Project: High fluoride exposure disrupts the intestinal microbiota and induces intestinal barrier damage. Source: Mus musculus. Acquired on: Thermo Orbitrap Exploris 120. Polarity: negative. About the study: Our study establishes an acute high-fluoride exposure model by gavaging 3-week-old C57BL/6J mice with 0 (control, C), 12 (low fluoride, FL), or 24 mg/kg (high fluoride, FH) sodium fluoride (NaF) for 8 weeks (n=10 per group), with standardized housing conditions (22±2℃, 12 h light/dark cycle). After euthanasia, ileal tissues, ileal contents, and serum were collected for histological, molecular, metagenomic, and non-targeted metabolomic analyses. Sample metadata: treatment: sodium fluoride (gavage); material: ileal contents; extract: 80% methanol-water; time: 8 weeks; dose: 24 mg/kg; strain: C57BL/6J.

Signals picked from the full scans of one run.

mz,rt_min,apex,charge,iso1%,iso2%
388.1788,3.81,6.7e5,1,35,-
928.4391,3.81,5.7e5,-,-,-
585.2936,3.81,5.1e5,-,-,-
700.3035,3.81,3.1e6,-,-,-
690.3149,3.81,2.9e6,1,44,-
336.1477,3.81,1.8e6,-,-,-
206.0818,3.81,1.3e6,-,-,-
75.1475,3.81,1.2e6,-,-,-
215.0920,3.81,4.5e5,-,-,-
678.3031,3.82,3.6e6,2,55,-
905.4367,3.82,1.2e6,2,77,-
431.0976,3.82,1.2e6,-,-,-
560.2650,3.82,1.1e6,2,61,-
405.1578,3.82,1.1e6,-,-,-
663.3005,3.82,9.5e5,-,-,-
351.2166,3.82,7.6e5,-,-,-
381.1910,3.82,7.3e5,-,-,-
128.5716,3.82,4.2e5,-,-,-
517.2823,3.82,3.0e6,1,19,-
75.0086,3.82,1.9e6,-,-,-
525.2698,3.82,1.7e6,-,-,-
654.8005,3.82,8.2e5,-,-,-
582.2714,3.82,5.4e5,-,-,-
359.2064,3.82,5.4e5,-,-,-
482.2859,3.83,7.7e5,1,41,-
367.2115,3.83,4.8e5,-,-,-
119.0347,3.83,4.6e5,-,-,-
669.3042,3.83,1.9e6,2,76,-
692.8081,3.83,1.4e6,-,-,-
345.1550,3.83,9.9e5,-,-,-
466.2910,3.83,7.9e5,-,-,-
259.1182,3.83,5.8e5,-,-,-
271.1083,3.83,5.7e5,-,-,-
460.2732,3.83,4.6e5,-,-,-
553.1909,3.83,5.6e5,-,-,-
236.0923,3.84,3.3e6,-,-,-
485.1656,3.84,2.6e6,1,26,-
162.8387,3.84,1.3e6,-,-,-
544.2571,3.84,1.2e6,-,-,-
195.8104,3.84,1.1e6,-,-,-
165.0553,3.84,7.7e5,-,-,-
187.8605,3.84,5.0e5,-,-,-
740.2784,3.84,4.7e5,2,87,-
421.1528,3.84,4.6e5,-,-,-
445.0760,3.84,4.3e5,-,-,-
380.1738,3.84,3.0e6,1,18,-
588.2111,3.84,9.5e5,-,-,-
383.1701,3.84,7.6e5,-,-,-
629.2647,3.84,5.8e5,-,-,-
385.1429,3.84,5.5e5,-,-,-
248.0923,3.84,5.1e5,-,-,-
189.8574,3.84,4.3e5,-,-,-
273.0797,3.84,4.2e5,-,-,-
333.6392,3.85,2.3e6,-,-,-
607.1293,3.85,2.2e6,1,30,-
287.1493,3.85,1.1e6,-,-,-
423.1680,3.85,1.0e6,-,-,-
303.6059,3.85,1.0e6,-,-,-
433.1131,3.85,8.6e5,-,-,-
815.3901,3.85,7.7e5,1,51,-
597.7802,3.85,6.9e5,-,-,-
199.8046,3.85,5.3e5,-,-,-
565.1184,3.85,5.2e5,-,-,-
296.6164,3.85,3.7e6,-,-,-
349.0012,3.85,3.4e6,-,-,-
546.2726,3.85,1.9e6,1,26,-
417.1176,3.85,1.3e6,-,-,-
838.3871,3.85,1.2e6,-,-,-
692.3316,3.85,5.6e5,-,-,-
447.0917,3.85,5.0e5,-,-,-
545.2601,3.85,5.0e5,-,-,-
245.0926,3.85,4.2e5,-,-,-
197.8074,3.86,1.5e6,-,-,-
409.1061,3.86,9.6e5,-,-,-
286.6032,3.86,7.6e5,-,-,-
288.1125,3.86,5.1e5,-,-,-
809.3946,3.86,5.0e5,-,-,-
436.2366,3.86,4.7e5,-,-,-
293.5929,3.86,4.4e5,-,-,-
507.2581,3.86,1.4e6,1,36,-
864.2917,3.86,1.2e6,1,60,-
132.5710,3.86,9.9e5,-,-,-
598.2639,3.86,8.8e5,-,-,-
376.1423,3.86,7.3e5,-,-,-
407.1736,3.86,6.5e5,-,-,-
297.1083,3.86,5.9e5,-,-,-
662.2952,3.87,2.5e6,2,66,-
581.2706,3.87,1.3e6,2,77,-
688.2993,3.87,1.2e6,1,42,-
74.9250,3.87,1.0e6,-,-,-
231.1232,3.87,9.1e5,-,-,-
336.0258,3.87,6.0e5,-,-,-
387.1107,3.87,2.7e6,1,14,-
434.2208,3.87,5.6e5,-,-,-
668.2865,3.87,5.2e5,-,-,-
283.0608,3.87,5.0e5,-,-,-
477.1022,3.87,4.8e5,-,-,-
513.2346,3.88,1.9e6,-,-,-
485.3337,3.88,7.3e5,-,-,-
379.2116,3.88,6.9e5,-,-,-
